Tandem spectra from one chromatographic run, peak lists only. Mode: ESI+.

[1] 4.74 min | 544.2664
strong (>30%): 544.2685
medium (5-30%): 147.1206 171.0665 171.1190 245.1839 251.1122 365.0709 409.2086 417.3290 420.9693 493.9927

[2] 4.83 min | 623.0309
strong (>30%): 477.9895 540.0058 558.0154 623.0318
medium (5-30%): 289.9427 331.9528 351.9602 393.9693 413.9768 415.9724 455.9864 457.9824 475.9936 541.0096

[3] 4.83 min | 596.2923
strong (>30%): 596.2930
medium (5-30%): 578.2840
weak (<5%): 148.0054 163.9795 526.3052 527.3109 542.2600 558.2411 560.2739 561.2870 562.3178 579.2849 580.2803 594.2850

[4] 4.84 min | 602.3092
strong (>30%): 602.3116
weak (<5%): 101.0620 140.0695 165.1369 227.1787 269.1222 365.6509 558.0226 558.2394 566.2851 594.2562 596.2964 597.2946 600.2824

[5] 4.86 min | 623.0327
strong (>30%): 477.9876 540.0057 558.0147 623.0307
medium (5-30%): 289.9435 331.9534 351.9587 393.9696 413.9759 415.9726 455.9876 457.9813 475.9926 541.0081

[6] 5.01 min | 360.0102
strong (>30%): 135.1179 147.1156 161.1313 175.1460 195.1363 201.1640 215.1803 221.1524 247.1673 357.2776 358.2826
medium (5-30%): 149.1312 177.1285 275.1992

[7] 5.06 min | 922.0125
strong (>30%): 922.0118
medium (5-30%): 472.3051
weak (<5%): 120.9899 219.1357 427.3182 473.3123 494.2831 561.0873 566.0009 644.0024 650.2095 677.9752 789.9805

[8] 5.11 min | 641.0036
strong (>30%): 602.0177
medium (5-30%): 133.1022 199.1503 318.7889 329.1630 437.0045 475.9950 514.2164 540.0074 562.0197 582.0236 603.0173 640.9969

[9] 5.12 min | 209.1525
strong (>30%): 179.1089 194.1288 209.1545
medium (5-30%): 180.1087 193.1168 195.1323
weak (<5%): 109.1049 123.0416 135.0785 149.0563 164.0826 166.0951

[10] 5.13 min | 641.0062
strong (>30%): 602.0267
medium (5-30%): 149.0964 184.0669 188.1285 463.0063 485.2216 518.0254 540.0108 561.9984 641.0009

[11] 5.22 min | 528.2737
strong (>30%): 528.2731
weak (<5%): 184.0765 198.1218 210.0675 261.0957

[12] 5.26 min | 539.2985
strong (>30%): 441.3316 459.3448 460.3467
medium (5-30%): 442.3363 461.3508
weak (<5%): 184.0727 214.1623 215.1576 423.3192 443.3364 476.2310 506.3175 536.2441 537.2421

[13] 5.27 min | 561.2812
strong (>30%): 142.9386 561.2831
medium (5-30%): 135.1158 144.9373 160.9517 317.1647 403.2862 441.3269
weak (<5%): 166.1633 286.0672 323.0270 477.1678 520.2516 538.2441

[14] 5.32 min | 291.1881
strong (>30%): 291.1882
medium (5-30%): 127.0346 209.1103
weak (<5%): 102.0940 109.0197 123.0330 167.0776 191.0966 248.8888

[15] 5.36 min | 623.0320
strong (>30%): 477.9892 540.0059 558.0164 623.0319
medium (5-30%): 289.9421 331.9539 351.9608 393.9703 413.9770 415.9711 455.9876 457.9825 475.9935 541.0096

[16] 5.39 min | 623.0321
strong (>30%): 477.9892 540.0070 558.0186 623.0328
medium (5-30%): 289.9436 331.9539 351.9613 393.9703 413.9786 415.9744 455.9885 457.9839 475.9953 541.0104

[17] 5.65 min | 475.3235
strong (>30%): 475.3217
medium (5-30%): 250.1872 353.1631 473.3239
weak (<5%): 351.1312 455.0828

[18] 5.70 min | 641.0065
strong (>30%): 602.0361
medium (5-30%): 177.1126 184.0723 282.9645 524.2135

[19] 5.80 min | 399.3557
strong (>30%): 296.2926
medium (5-30%): 115.9591 133.9700 151.9809 224.0294 246.9832 252.9309 268.9865 290.9247 297.2906 298.3014 311.9582 331.9464 373.9641

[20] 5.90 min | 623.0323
strong (>30%): 477.9906 540.0070 558.0185 623.0351
medium (5-30%): 289.9431 331.9535 351.9606 373.9646 393.9697 413.9782 415.9733 455.9886 475.9940 541.0120

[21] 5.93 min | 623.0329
strong (>30%): 477.9898 540.0060 558.0168 623.0323
medium (5-30%): 289.9434 331.9558 351.9597 393.9710 413.9781 415.9742 455.9882 457.9864 475.9948 541.0092

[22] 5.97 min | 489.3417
strong (>30%): 489.3371
medium (5-30%): 105.1136 158.1051 159.0900 179.0197 191.0317 201.0848 258.9378 371.1621 437.1766 442.1988

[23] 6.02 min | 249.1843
strong (>30%): 193.1235
medium (5-30%): 124.0870 137.0588 194.1275 249.1875
weak (<5%): 149.0900

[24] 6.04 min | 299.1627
strong (>30%): 299.1622
medium (5-30%): 158.1886 164.1116 186.2232
weak (<5%): 142.9929

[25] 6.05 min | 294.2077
strong (>30%): 161.0955 165.0549 179.1066 203.1050 221.1190
medium (5-30%): 137.0611 162.1015 175.1122 180.1051 193.1171 222.1179
weak (<5%): 149.0231 219.1431 239.1224

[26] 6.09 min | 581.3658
strong (>30%): 184.0746 581.3633
weak (<5%): 101.0623 171.0639 185.0749 239.0188 243.1193 251.0973 275.0592 331.1540 437.1775 523.2416

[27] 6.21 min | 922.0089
strong (>30%): 462.2643 922.0079
medium (5-30%): 337.2514 355.2635 463.2607 480.2751 677.9841 816.5213 834.5402 835.5450 852.5482 870.5524 906.5703
weak (<5%): 338.2717

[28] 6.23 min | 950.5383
strong (>30%): 950.5441
medium (5-30%): 930.5573
weak (<5%): 184.0755 329.2008 421.2470 456.0466 521.2644 556.2569 929.5602 931.5649 944.5342 946.4897 946.5444 947.5201

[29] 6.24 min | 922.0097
strong (>30%): 922.0082
medium (5-30%): 337.2517 462.2651 463.2586 907.5738
weak (<5%): 184.0705 480.2826 579.3204 644.0199 677.9829 834.5296 852.5329 888.5696 906.5717

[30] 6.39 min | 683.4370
strong (>30%): 683.4328
medium (5-30%): 184.0729
weak (<5%): 117.0904 153.1618 195.0961 220.0835 254.8346 339.1591 385.2053 680.4743

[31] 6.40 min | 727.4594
strong (>30%): 727.4542
medium (5-30%): 164.9313 184.0742 185.0723 195.1220 233.0798 269.0313 297.1834 356.8422 371.1671 547.3351

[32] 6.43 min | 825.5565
strong (>30%): 825.5556
medium (5-30%): 177.0626 184.0740 190.0453 392.0267 622.0466 725.9376
weak (<5%): 292.9196 578.2368

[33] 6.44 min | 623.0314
strong (>30%): 477.9898 540.0063 558.0167 623.0341
medium (5-30%): 289.9426 331.9547 351.9608 393.9713 413.9784 415.9729 455.9864 457.9832 475.9950 541.0088

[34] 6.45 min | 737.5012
strong (>30%): 737.5015
weak (<5%): 184.0741 244.0818 329.0508 561.3974 605.4268

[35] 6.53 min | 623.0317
strong (>30%): 477.9899 540.0062 558.0164 623.0316
medium (5-30%): 331.9533 351.9595 393.9711 413.9776 415.9730 455.9851 457.9817 475.9938 541.0071
weak (<5%): 353.9566

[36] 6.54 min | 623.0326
strong (>30%): 477.9912 540.0071 558.0179 623.0330
medium (5-30%): 289.9447 331.9553 351.9616 393.9716 413.9777 415.9742 455.9874 457.9846 475.9935 541.0078

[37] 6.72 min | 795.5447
strong (>30%): 795.5457
weak (<5%): 107.9663 177.1081 178.1239 184.0734 243.1340 321.1689 384.0951 489.3568 613.3594 663.4742

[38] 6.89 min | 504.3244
strong (>30%): 319.1092 375.1707
medium (5-30%): 263.0471 264.0478 320.1139 376.1753 431.2297 432.2365 501.3795
weak (<5%): 133.0826 377.1812 487.2950 488.3041 502.3105

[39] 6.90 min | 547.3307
strong (>30%): 319.1091 375.1717 376.1734 509.2826
medium (5-30%): 184.0723 263.0497 320.1120 393.1918 431.2371 432.2344
weak (<5%): 337.1158 453.2177 487.2876 545.3621

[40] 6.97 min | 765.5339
strong (>30%): 765.5333
weak (<5%): 184.0740 266.1637 349.1620 427.2251 677.9597 705.3621 762.4464

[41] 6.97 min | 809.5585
strong (>30%): 809.5623
medium (5-30%): 184.0732
weak (<5%): 177.1231 185.0453 265.1408 471.0605 540.0144 806.4127

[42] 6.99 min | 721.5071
strong (>30%): 721.5066
weak (<5%): 133.0895 184.0751

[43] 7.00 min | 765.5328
strong (>30%): 765.5333
weak (<5%): 107.0738 133.0862 135.0903 177.1068 184.0751 205.0866 229.1308 319.2622 374.3051 413.2601 549.3243 645.3425 763.5968

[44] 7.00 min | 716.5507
strong (>30%): 133.0856 177.1131 503.3048
medium (5-30%): 117.0899 134.0891 175.0948 184.0714 195.1254 221.1411 283.1760 309.1928 397.2403 504.3055 716.5590

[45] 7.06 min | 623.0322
strong (>30%): 477.9903 540.0062 558.0167 623.0325
medium (5-30%): 289.9449 331.9544 351.9603 393.9701 413.9783 415.9731 455.9873 457.9830 475.9941 541.0097

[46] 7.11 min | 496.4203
strong (>30%): 133.0863 177.1118 283.1751
medium (5-30%): 151.0950 184.0721 195.1263 239.1460 240.1507 284.1733 369.3004
weak (<5%): 178.1150 185.0916 285.1763 325.2657

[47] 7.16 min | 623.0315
strong (>30%): 477.9901 540.0063 558.0165 623.0317
medium (5-30%): 289.9436 331.9545 351.9619 393.9716 413.9763 415.9721 455.9872 457.9838 475.9939 541.0100

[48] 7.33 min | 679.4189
strong (>30%): 679.4183
medium (5-30%): 184.0726
weak (<5%): 124.9998 185.0857 215.1064 219.1686 267.1554 301.1779 325.1878 376.3156 401.2298 677.4011

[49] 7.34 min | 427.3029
strong (>30%): 427.3011
medium (5-30%): 186.0748 298.1283 425.2847 425.3131

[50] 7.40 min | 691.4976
strong (>30%): 691.4971
medium (5-30%): 157.0964 184.0726 237.1032 346.2238
weak (<5%): 137.0892 235.1232 253.1546 411.1895 431.0090 574.3589 575.3644

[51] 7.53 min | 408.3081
strong (>30%): 250.1774 266.1728
medium (5-30%): 122.0619 136.0743 137.0795 150.0868 164.1046 178.1205 192.1349 206.1514 221.1750 248.1606 251.1820 267.1721

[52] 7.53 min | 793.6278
strong (>30%): 221.1755 250.1775 266.1745
medium (5-30%): 178.1202 192.1367 206.1512 220.1683 222.1788 236.1642 248.1613 251.1815 362.3026 406.2933 408.3080

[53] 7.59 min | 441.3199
strong (>30%): 441.3175
medium (5-30%): 109.0973 313.2659
weak (<5%): 439.2607

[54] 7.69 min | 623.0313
strong (>30%): 477.9903 540.0070 558.0184 623.0328
medium (5-30%): 289.9437 331.9528 351.9599 393.9708 413.9762 415.9725 455.9878 457.9848 475.9940 541.0076

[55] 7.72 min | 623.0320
strong (>30%): 477.9881 540.0056 558.0159 623.0317
medium (5-30%): 289.9420 331.9520 351.9586 393.9690 413.9753 415.9717 455.9875 457.9844 475.9950 541.0081

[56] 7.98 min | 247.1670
strong (>30%): 124.0870 148.0883
medium (5-30%): 107.0586 125.0855 149.0912 165.1149 189.0734 189.1189 206.1371
weak (<5%): 204.1020

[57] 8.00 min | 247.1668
strong (>30%): 124.0886 148.0873
medium (5-30%): 107.0618 165.1161 166.1166
weak (<5%): 95.0895

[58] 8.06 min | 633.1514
strong (>30%): 633.1508
medium (5-30%): 223.0677 224.0627 284.1429 285.0100 299.0641 301.0630 355.0736 356.0668 357.0674 361.0210 431.0762
weak (<5%): 297.0790 359.0288

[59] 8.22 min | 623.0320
strong (>30%): 477.9887 540.0055 558.0165 623.0308
medium (5-30%): 289.9450 331.9529 351.9590 393.9697 413.9774 415.9714 455.9870 457.9819 475.9923 541.0088

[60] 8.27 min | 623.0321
strong (>30%): 477.9890 540.0057 558.0173 623.0322
medium (5-30%): 331.9531 351.9600 393.9699 413.9776 415.9712 455.9874 457.9850 475.9950 541.0099
weak (<5%): 329.9581

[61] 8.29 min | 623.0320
strong (>30%): 477.9908 540.0060 558.0169 623.0313
medium (5-30%): 289.9439 331.9545 351.9600 393.9718 413.9784 415.9726 455.9878 457.9819 475.9937 541.0089

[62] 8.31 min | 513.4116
strong (>30%): 513.4111
medium (5-30%): 256.2620 257.2649 283.2600 511.2970
weak (<5%): 97.0984 121.0600 184.0773 284.2684 327.2274

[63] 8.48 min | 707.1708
strong (>30%): 707.1667
medium (5-30%): 223.0646 225.0618 285.0020 299.0587 300.0620 301.0607 302.0638 355.0631 356.0683 357.0608 360.0217 373.0990 374.0932

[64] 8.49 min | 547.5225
strong (>30%): 210.1843
medium (5-30%): 211.1881 227.2123 228.2115
weak (<5%): 147.1206 188.1564 209.2071 282.2748 361.2473 454.1846 493.9981 527.4504 545.3961

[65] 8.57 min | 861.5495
strong (>30%): 415.1750 471.2373 527.3003
medium (5-30%): 163.1117 219.1744 416.1801 472.2421 528.3010 529.3069 563.2278 581.2363 619.2930 675.3502 731.4131

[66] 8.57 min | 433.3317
strong (>30%): 149.0238
medium (5-30%): 150.0260 167.0374 277.1224 278.1243
weak (<5%): 119.0863 121.0333 183.0801 219.2246 240.0919 244.0915 259.1058 279.1373 319.1757

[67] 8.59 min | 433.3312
strong (>30%): 149.0231 277.1232
medium (5-30%): 150.0256 167.0352 259.1114 278.1259
weak (<5%): 119.0866 121.0332 183.0817 233.0877 260.1068 260.1339 319.1789 321.0642

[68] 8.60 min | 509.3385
strong (>30%): 509.3402
medium (5-30%): 256.2618 278.1313 283.2658 311.2921 354.8088 507.3472
weak (<5%): 335.2024

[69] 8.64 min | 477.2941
strong (>30%): 253.0415 309.1009
medium (5-30%): 147.1163 147.1309 173.1020 177.0138 254.0441 271.0630 307.1172 308.1056 310.1151 327.1158 365.1695 475.3612

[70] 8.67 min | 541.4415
strong (>30%): 541.4432
medium (5-30%): 108.0932 257.2686 281.2915 282.2815 283.2808 284.2934 371.1647 539.4623
weak (<5%): 163.0715 169.0489 312.3048 497.2803 499.2759

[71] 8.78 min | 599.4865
strong (>30%): 599.4850
medium (5-30%): 97.1061 311.2936 340.3574 341.3617
weak (<5%): 168.0298 203.0349 240.2028 267.2551 403.2734

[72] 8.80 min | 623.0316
strong (>30%): 477.9900 540.0065 558.0170 623.0318
medium (5-30%): 289.9427 331.9545 351.9603 393.9718 413.9772 415.9729 455.9884 457.9838 475.9948 541.0085

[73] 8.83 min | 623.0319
strong (>30%): 477.9894 540.0063 558.0155 623.0312
medium (5-30%): 289.9438 331.9539 351.9584 393.9706 413.9766 415.9720 455.9878 457.9830 475.9934 541.0084

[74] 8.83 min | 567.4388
strong (>30%): 282.2812 310.3109 567.4407
medium (5-30%): 281.2960 283.2861 299.3061 309.3289 311.3187 312.3260 327.3374
weak (<5%): 107.0506 226.0657 328.3386 565.4584

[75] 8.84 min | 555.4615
strong (>30%): 555.4593
medium (5-30%): 282.2811
weak (<5%): 203.0799 279.2749 302.2496 313.1765 552.6346 553.4825

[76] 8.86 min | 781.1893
strong (>30%): 781.1866
medium (5-30%): 223.0640 225.0419 299.0640 300.0699 301.0586 302.0670 355.0705 356.0725 357.0669 360.0226 361.0280 373.0971 374.0821

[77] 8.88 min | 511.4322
strong (>30%): 511.4340
medium (5-30%): 236.2362 237.2447 254.2490 264.2690 265.2757
weak (<5%): 125.0968 224.2365 240.2724 252.2690 256.2656 272.2850 282.2781 283.2592

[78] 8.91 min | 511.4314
strong (>30%): 511.4328
medium (5-30%): 236.2349 254.2438 264.2703 282.2677 283.2613
weak (<5%): 128.0642 256.2497 315.9058 343.2394 432.9594

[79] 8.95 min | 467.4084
strong (>30%): 467.4101
medium (5-30%): 111.1181
weak (<5%): 130.0518 282.2744

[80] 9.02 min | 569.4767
strong (>30%): 569.4764
medium (5-30%): 282.2868 283.2744 284.2884 310.3033
weak (<5%): 102.0895 170.0748 185.0877 213.0826 224.1050 265.2965 311.3208 312.3252 511.3345

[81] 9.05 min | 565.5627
strong (>30%): 282.2779 310.3097
medium (5-30%): 151.1575 187.0391 281.2986 283.2809 284.2941 299.3120 309.3266 311.3113 327.3442 563.3813 563.4208
weak (<5%): 402.1287

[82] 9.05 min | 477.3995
strong (>30%): 225.1117
medium (5-30%): 123.0450 149.0974 179.1031 207.0967 226.1177 477.3935
weak (<5%): 119.0897 147.0983 147.1134 165.0913 237.1177 253.0394 269.0398

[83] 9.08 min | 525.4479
strong (>30%): 525.4497
medium (5-30%): 191.1810 250.2606 278.2794 319.2974 522.5939 523.5955
weak (<5%): 124.0784 130.9706 167.1046 209.0856 213.1110 236.2412 352.1708

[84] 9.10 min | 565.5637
strong (>30%): 282.2770 310.3105
medium (5-30%): 149.0545 175.0336 193.2041 279.0098 281.2976 283.2805 299.3033 300.3069 309.3320 311.3127 327.3335 563.3849

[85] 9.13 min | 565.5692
strong (>30%): 282.2815 310.3110 311.3153
medium (5-30%): 98.9869 146.9143 281.2927 283.2810 299.3020 300.3026 309.3318 327.3392 333.2821 563.3783

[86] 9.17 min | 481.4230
strong (>30%): 481.4221
medium (5-30%): 149.0948 207.1033 226.2162 254.2445 406.3040

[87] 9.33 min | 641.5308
strong (>30%): 641.5377
weak (<5%): 149.1294 196.1072 213.1111 283.1725 353.2655 639.2706

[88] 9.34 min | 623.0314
strong (>30%): 477.9897 540.0063 558.0162 623.0315
medium (5-30%): 289.9432 331.9544 351.9603 393.9719 413.9764 415.9741 455.9880 457.9835 475.9944 541.0096

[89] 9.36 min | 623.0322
strong (>30%): 477.9893 540.0062 558.0164 623.0314
medium (5-30%): 289.9431 331.9542 351.9596 393.9709 413.9772 415.9731 455.9874 457.9837 475.9925 541.0072

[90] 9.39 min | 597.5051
strong (>30%): 597.5053
medium (5-30%): 310.3114 311.3136
weak (<5%): 124.0854 263.1627 271.1310 312.3190 327.3312 328.3474 499.4572 558.0109 595.4604

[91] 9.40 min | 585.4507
strong (>30%): 558.0161 583.4946 585.4504
medium (5-30%): 245.9442 280.2581 308.2984 475.9946 559.0191 583.4331
weak (<5%): 282.2857 283.2999 310.2838 413.9766 471.3455

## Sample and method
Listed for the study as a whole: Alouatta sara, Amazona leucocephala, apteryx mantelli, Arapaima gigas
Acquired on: maXis
Sample: method: positive ESI, C18, maXis qTOF
Study: BileAcid - AnimalExtracts 88 positive
MassIVE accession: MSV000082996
